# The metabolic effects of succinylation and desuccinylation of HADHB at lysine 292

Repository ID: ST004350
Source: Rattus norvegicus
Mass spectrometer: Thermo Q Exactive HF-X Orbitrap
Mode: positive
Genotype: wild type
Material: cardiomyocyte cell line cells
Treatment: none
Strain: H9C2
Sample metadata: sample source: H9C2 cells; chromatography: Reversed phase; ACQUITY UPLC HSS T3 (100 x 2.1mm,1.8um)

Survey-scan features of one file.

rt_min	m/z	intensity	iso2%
1.09	181.0494	1.8e6	-
1.09	123.1169	1.5e6	-
1.09	255.0003	1.4e6	-
1.09	85.0654	1.3e6	-
1.09	139.0502	1.3e6	-
1.09	214.0895	1.2e6	-
1.09	221.1539	9.3e5	-
1.09	217.1800	9.2e5	-
1.09	133.0858	9.2e5	-
1.09	312.9594	8.8e5	-
1.09	247.0925	8.0e5	-
1.11	94.0657	9.7e6	-
1.11	320.8654	6.8e6	-
1.11	195.0648	5.2e6	-
1.11	79.0217	5.1e6	-
1.11	151.1117	3.8e6	-
1.11	284.8888	3.7e6	-
1.11	239.1618	3.5e6	-
1.11	113.0601	3.3e6	-
1.11	158.1538	3.1e6	-
1.11	111.0808	2.8e6	-
1.11	519.1366	2.7e6	-
1.11	85.0289	2.7e6	-
1.11	128.1433	2.4e6	-
1.11	127.0755	2.3e6	-
1.11	150.0270	2.2e6	-
1.11	169.1223	2.1e6	-
1.11	141.0912	1.9e6	-
1.11	157.1222	1.9e6	-
1.11	171.1376	1.5e6	-
1.11	113.0964	1.4e6	-
1.11	111.0920	1.1e6	-
1.11	145.1221	1.1e6	-
1.11	205.0864	1.0e6	-
1.11	436.7820	1.0e6	-
1.11	105.0702	9.4e5	-
1.11	195.1229	9.1e5	-
1.11	195.1744	8.8e5	-
1.11	180.1591	8.4e5	-
1.12	101.0601	7.5e6	-
1.12	240.9256	4.1e6	-
1.12	404.8477	3.7e6	-
1.12	371.1007	3.6e6	-
1.12	278.8813	3.6e6	-
1.12	81.0704	3.4e6	-
1.12	125.0211	3.3e6	-
1.12	99.0808	2.9e6	-
1.12	502.8259	2.6e6	-
1.12	317.0009	2.2e6	-
1.12	130.0650	2.1e6	-
1.12	322.8619	2.0e6	-
1.12	100.0399	1.2e6	-
1.12	181.0712	1.2e6	-
1.13	374.0368	7.1e6	-
1.13	172.0399	7.1e6	-
1.13	200.7657	5.7e6	-
1.14	113.0351	9.0e6	-
1.14	109.1015	8.1e6	-
1.14	168.0658	7.6e6	-
1.14	226.0451	6.8e6	-
1.14	171.1496	6.7e6	-
1.14	112.0508	6.1e6	-
1.14	241.0239	6.0e6	-
1.14	201.0521	5.7e6	-
1.14	267.0592	5.5e6	-
1.14	223.0337	5.4e6	-
1.14	152.0321	4.9e6	-
1.14	117.1023	4.5e6	-
1.14	215.0163	4.5e6	-
1.14	102.1280	4.2e6	-
1.14	346.0454	3.2e6	-
1.16	635.1413	9.2e6	-
1.16	231.0832	8.6e6	-
1.16	118.0652	7.1e6	-
1.16	115.0755	6.7e6	-
1.16	113.0398	5.3e6	-
1.16	208.0637	5.1e6	-
1.16	97.0654	5.0e6	-
1.16	129.0534	4.7e6	-
1.16	131.0533	4.7e6	-
1.17	121.0649	8.6e6	-
1.17	193.0680	5.3e6	-
1.17	82.0657	3.0e6	-
1.17	109.0651	2.7e6	-
1.18	385.1296	4.9e6	-
1.18	87.0939	3.5e6	-
1.19	132.0869	7.3e6	-
1.19	90.0918	4.4e6	-
1.19	472.0015	4.0e6	-
1.19	294.2277	3.5e6	-
1.19	261.0873	3.5e6	-
1.21	140.1432	8.1e6	-
1.21	92.1346	7.9e6	-
1.21	240.9251	4.6e6	-
1.21	296.0244	2.4e6	-
1.22	176.0661	6.8e6	-
1.22	183.1101	4.3e6	-
1.22	203.0524	3.1e6	-
1.26	126.0219	3.7e6	-
1.27	89.1079	2.2e6	-
1.27	215.0162	1.7e6	-
1.27	237.0873	1.0e6	-
1.27	593.1570	1.0e6	-
1.27	168.1470	8.8e5	-
1.28	245.1494	3.8e6	-
1.28	173.9846	2.9e6	-
1.28	200.7656	2.3e6	-
1.28	241.0237	2.3e6	-
1.28	171.1496	2.0e6	-
1.28	168.0654	2.0e6	-
1.28	370.0514	1.8e6	-
1.28	213.1099	1.8e6	-
1.28	446.1197	1.6e6	-
1.28	179.0483	1.3e6	-
1.28	245.1370	1.2e6	-
1.28	299.0623	1.1e6	-
1.28	142.1225	9.9e5	-
1.29	96.0422	4.7e6	-
1.29	239.1612	4.3e6	-
1.29	238.1475	1.8e6	-
1.29	239.0904	1.8e6	-
1.29	285.1016	1.5e6	-
1.29	308.5840	1.4e6	-
1.29	135.0028	1.4e6	-
1.29	177.1638	1.1e6	-
1.30	136.0219	7.3e6	-
1.30	204.0639	5.0e6	-
1.30	119.0492	5.0e6	-
1.30	147.0441	4.5e6	-
1.30	184.0833	2.4e6	-
1.30	119.0857	2.0e6	-
1.30	89.0795	1.6e6	-
1.30	134.0449	1.6e6	-
1.30	379.3050	1.3e6	-
1.30	309.2040	1.2e6	-
1.30	107.0495	9.7e5	-
1.30	352.9829	9.0e5	-
1.30	170.0790	8.5e5	-
1.32	102.0919	4.9e6	-
1.32	108.0811	4.5e6	-
1.32	248.0320	4.1e6	-
1.32	306.0798	3.4e6	-
1.32	364.1172	2.2e6	-
1.32	119.0901	2.2e6	-
1.32	85.0654	1.4e6	-
1.32	317.8546	1.3e6	-
1.32	429.0885	1.3e6	-
1.32	258.1103	1.2e6	-
1.32	106.0655	1.2e6	-
1.32	166.0657	1.1e6	-
1.32	153.9787	1.0e6	-
1.32	81.0534	8.6e5	-
1.32	214.0892	8.0e5	-
1.32	211.1337	7.7e5	-
1.33	131.1178	8.2e6	-
1.33	415.1632	3.7e6	-
1.33	323.0702	3.6e6	-
1.33	139.1585	3.1e6	-
1.33	307.1228	3.0e6	-
1.33	384.0670	2.5e6	-
1.33	299.5104	2.0e6	-
1.33	237.1463	1.2e6	-
1.33	193.9305	1.2e6	-
1.33	454.1820	1.2e6	-
1.33	149.0961	1.2e6	-
1.33	262.1641	1.1e6	-
1.33	280.8442	1.1e6	-
1.33	105.0338	1.1e6	-
1.33	166.0735	1.1e6	-
1.33	114.0619	9.6e5	-
1.33	115.9643	8.8e5	-
1.33	370.3547	8.1e5	-
1.34	110.0604	3.0e6	-
1.34	214.0246	1.6e6	-
1.34	115.0868	1.6e6	-
1.34	291.9069	1.5e6	-
1.34	200.0229	1.4e6	-
1.34	217.1560	1.4e6	-
1.34	240.1090	1.3e6	-
1.34	131.9745	1.2e6	-
1.34	145.1224	1.2e6	-
1.34	100.9888	1.2e6	-
1.34	234.1336	1.1e6	-
1.34	161.0807	1.0e6	-
1.34	136.1123	7.8e5	-
1.35	227.1259	9.2e6	-
1.35	150.0772	3.4e6	-
1.35	96.0454	1.4e6	-
1.35	185.1538	9.3e5	-
1.37	271.0915	6.2e6	-
1.37	208.1122	4.6e6	-
1.37	253.9504	2.7e6	-
1.37	293.0749	1.8e6	-
1.37	314.0918	1.7e6	-
1.37	191.1045	1.6e6	-
1.37	320.8652	1.3e6	-
1.37	175.0868	1.2e6	-
1.37	201.0735	1.2e6	-
1.37	222.8889	1.1e6	-
1.37	225.1170	1.0e6	-
1.37	233.1169	1.0e6	-
1.37	251.0471	9.1e5	-
1.38	226.6289	8.4e6	-
1.38	300.6768	5.3e6	-
1.38	172.9567	4.7e6	-
1.38	203.0815	3.5e6	-
1.38	142.0263	2.7e6	-
1.38	192.7887	2.2e6	-
1.38	198.0196	9.6e5	-
1.38	630.0681	8.3e5	-
1.39	234.9569	3.8e6	-
1.39	189.1234	3.4e6	-
1.39	240.4485	1.4e6	-
1.40	193.1218	1.4e6	-
1.40	332.9339	1.3e6	-
1.40	183.9748	1.2e6	-
1.40	152.0706	8.8e5	-
1.40	220.0636	8.7e5	-
1.40	201.6395	8.4e5	-
1.42	137.1323	2.6e6	-
1.42	656.2837	2.0e6	-
1.42	226.0970	1.2e6	-
1.42	508.0042	1.1e6	-
1.42	285.0828	1.0e6	-
1.42	652.0533	9.3e5	-
1.42	76.0649	8.1e5	-
1.43	183.0808	6.7e6	-
1.43	151.0969	3.0e6	-
1.43	313.2356	2.6e6	-
1.43	113.0602	2.4e6	-
1.43	108.0449	1.4e6	-
1.43	243.4809	9.6e5	-
1.43	537.1656	9.5e5	-
1.43	252.9967	7.6e5	-
1.44	218.9845	1.8e6	-
1.44	168.1233	1.4e6	-
1.44	229.1433	1.0e6	-
1.44	137.0961	9.3e5	-
1.44	263.0689	7.9e5	-
1.44	206.9913	7.5e5	-
1.45	213.9826	1.6e6	-
1.45	251.1261	7.6e5	-
1.47	85.0765	3.4e6	-
1.47	391.2842	9.1e5	-
1.47	156.0656	8.3e5	-
1.48	389.1307	5.0e6	-
1.48	378.1330	3.9e6	-
1.48	536.1646	1.6e6	-
1.48	85.0113	1.4e6	-
1.48	286.7905	9.3e5	-
1.48	130.1592	8.9e5	-
1.49	186.1180	3.8e6	-
1.49	198.0038	3.4e6	-
1.49	227.0457	3.4e6	-
1.49	99.5126	2.4e6	-
1.49	157.0847	1.5e6	-
1.49	236.9568	1.4e6	-
1.49	268.9981	1.3e6	-
1.49	102.0378	1.3e6	-
1.49	247.1289	1.1e6	-
1.49	210.0089	1.0e6	-
1.49	132.0959	9.8e5	-
1.49	521.1348	9.7e5	-
1.49	153.0110	9.4e5	-
1.49	269.2093	8.4e5	-
1.50	119.0355	2.3e6	-
1.50	411.1146	1.1e6	-
1.50	249.0283	1.0e6	-
1.50	151.0052	1.0e6	-
1.50	230.0814	8.8e5	-
1.50	169.0860	7.8e5	-
1.52	355.0704	1.8e6	-
1.52	153.0912	1.5e6	-
1.52	98.0606	1.5e6	-
1.52	83.0498	1.3e6	-
1.52	167.0559	1.0e6	-
1.52	113.0170	1.0e6	-
1.52	149.0162	9.5e5	-
1.52	142.0862	9.1e5	-
1.52	370.3548	8.9e5	-
1.52	155.0706	8.6e5	-
1.52	410.0432	7.8e5	-
1.52	149.0310	7.6e5	-
1.53	161.0188	4.0e6	-
1.53	208.0050	2.6e6	-
1.53	302.1444	2.6e6	-
1.53	219.1343	2.4e6	-
1.53	130.4922	1.8e6	-
1.53	135.0030	1.3e6	-
1.53	203.1392	1.1e6	-
1.53	101.0715	1.1e6	-
1.53	308.2799	1.0e6	-
1.53	269.2527	9.2e5	-
1.53	200.0923	8.8e5	-
1.53	161.0963	8.1e5	-
1.53	100.5105	7.6e5	-
1.53	261.1307	7.5e5	-
1.54	116.0531	4.0e6	-
1.54	233.1500	2.7e6	-
1.54	291.2522	2.7e6	-
1.54	256.2637	1.1e6	-
1.54	95.0608	9.4e5	-
1.54	249.1260	7.3e5	-
1.55	150.0554	2.2e6	-
1.55	125.0712	1.0e6	-
1.55	198.0974	1.0e6	-
1.55	246.1454	9.3e5	-
1.55	215.1644	7.9e5	-
1.57	129.0914	1.8e6	-
1.57	100.0399	1.5e6	-
1.57	204.9949	1.2e6	-
1.57	115.0948	9.6e5	-
1.57	195.1744	8.6e5	-
1.57	136.1119	8.4e5	-
1.58	164.0424	2.3e6	-
1.58	121.0284	1.4e6	-
1.58	171.1004	1.3e6	-
1.58	103.0503	9.3e5	-
1.58	111.5223	8.9e5	-
1.58	652.0534	8.0e5	-
1.58	99.0921	8.0e5	-
1.58	141.1273	7.3e5	-
1.59	207.6388	1.1e6	-
1.59	237.9782	1.0e6	-
1.59	97.5148	8.7e5	-
1.59	170.0813	8.0e5	-
1.60	139.0756	1.2e6	-
1.60	167.9984	9.3e5	-
1.60	152.9947	9.3e5	-
1.60	127.1232	8.6e5	-
1.62	171.1378	1.4e6	-
1.62	82.5377	1.2e6	-
1.62	164.0296	1.1e6	-
1.62	187.0455	9.4e5	-
1.62	171.0632	9.4e5	-
1.62	391.2840	9.3e5	-
1.62	115.9643	9.3e5	-
1.63	90.5265	6.7e6	-
1.63	405.0093	1.5e6	-
1.63	144.9824	1.1e6	-
1.63	83.0861	9.8e5	-
1.63	121.0774	9.4e5	-
1.63	102.1196	8.3e5	-
1.64	196.0039	2.0e6	-
1.64	100.1125	2.0e6	-
1.64	94.1037	1.8e6	-
1.64	217.1801	1.2e6	-
1.64	148.1160	1.2e6	-
1.64	299.0609	1.1e6	-
1.65	145.0969	1.1e6	-
1.65	310.1141	1.0e6	-
1.65	128.1073	8.1e5	-
1.67	252.1096	5.4e6	-
1.67	97.0399	1.0e6	-
1.68	164.0741	4.5e6	-
1.68	444.0312	2.2e6	-
1.68	165.5293	1.7e6	-
1.68	115.0700	1.7e6	-
1.68	166.6459	1.6e6	-
1.68	113.1157	1.4e6	-
1.68	144.0237	1.2e6	-
1.68	206.0404	9.4e5	-
1.69	121.0783	2.9e6	-
1.69	90.5075	1.4e6	-
1.69	135.1170	1.1e6	-
1.70	157.1223	1.6e6	-
1.72	93.0703	6.9e6	-
1.72	262.8077	4.0e6	-
1.72	250.1278	3.6e6	-
1.72	127.0870	1.6e6	-
1.72	419.3158	1.3e6	-
1.72	113.0712	1.2e6	-
1.72	228.1290	1.1e6	-
1.73	84.0449	9.6e6	-
1.73	186.0344	9.1e6	-
1.73	144.0805	7.6e6	-
1.73	167.0833	7.1e6	-
1.73	138.0913	5.7e6	-
1.73	272.1102	5.5e6	-
1.73	214.9876	4.3e6	-
1.73	102.0469	4.3e6	-
1.73	105.0702	3.5e6	-
1.73	204.0866	3.4e6	-
1.73	195.0056	2.9e6	-
1.73	186.0758	2.4e6	-
1.73	126.0552	2.2e6	-
1.73	280.0272	2.2e6	-
1.73	207.1128	2.1e6	-
1.73	348.9905	1.9e6	-
1.73	371.1006	1.8e6	-
1.73	148.0755	1.6e6	-
1.73	200.9963	1.6e6	-
1.73	393.7086	1.6e6	-
1.73	99.5317	1.5e6	-
1.73	106.0656	1.4e6	-
1.73	111.0919	1.4e6	-
1.73	192.7883	1.3e6	-
1.73	158.0812	1.3e6	-
1.73	292.0519	1.3e6	-
1.73	146.0194	1.1e6	-
